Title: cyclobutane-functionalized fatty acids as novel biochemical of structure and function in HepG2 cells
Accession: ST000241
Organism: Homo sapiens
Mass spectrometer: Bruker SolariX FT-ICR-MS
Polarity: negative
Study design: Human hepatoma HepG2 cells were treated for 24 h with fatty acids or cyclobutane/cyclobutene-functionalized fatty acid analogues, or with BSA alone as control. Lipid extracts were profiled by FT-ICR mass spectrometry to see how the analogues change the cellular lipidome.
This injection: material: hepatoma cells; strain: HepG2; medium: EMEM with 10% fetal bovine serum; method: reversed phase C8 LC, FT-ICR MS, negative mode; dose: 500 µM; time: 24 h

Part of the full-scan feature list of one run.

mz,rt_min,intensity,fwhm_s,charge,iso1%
845.513,51.21,1.9e5,15,-,-
858.654,51.21,1.9e5,17,-,-
750.511,51.23,3.6e5,36,-,-
828.554,51.24,1.7e6,40,1,55
802.539,51.24,1.2e6,35,-,-
859.602,51.24,2.0e5,34,-,-
874.554,51.26,3.2e5,30,1,56
808.577,51.29,3.2e5,42,-,-
747.548,51.29,2.0e5,13,-,-
832.585,51.30,1.0e6,42,-,-
749.563,51.30,2.6e5,22,-,-
776.525,51.32,1.0e6,39,1,46
830.557,51.32,2.5e5,34,-,-
844.509,51.32,1.8e5,38,-,-
792.519,51.33,1.6e6,45,-,-
803.543,51.33,5.3e5,32,-,-
854.568,51.38,8.0e5,44,-,-
833.588,51.38,5.1e5,45,-,-
981.097,51.38,2.1e5,29,-,-
793.523,51.42,7.7e5,44,-,-
858.599,51.44,3.1e5,37,-,-
806.571,51.45,2.2e6,44,-,-
790.540,51.45,3.4e5,34,-,-
830.572,51.47,2.0e5,37,-,-
857.651,51.48,3.8e5,30,-,-
790.504,51.51,4.4e5,30,-,-
804.556,51.53,3.2e5,46,-,-
818.533,51.53,2.2e5,42,-,-
794.526,51.56,2.7e5,39,-,-
791.507,51.56,2.2e5,22,-,-
806.551,51.56,2.1e5,48,-,-
816.554,51.56,1.8e5,35,-,-
807.574,51.57,1.1e6,41,-,-
916.601,51.57,3.4e5,33,1,68
669.071,51.59,1.4e6,828,-,-
825.085,51.59,1.1e6,138,-,-
671.067,51.63,2.2e5,68,-,-
918.617,51.65,2.0e5,30,-,-
826.086,51.78,4.2e5,236,-,-
827.082,51.95,2.7e5,69,-,-
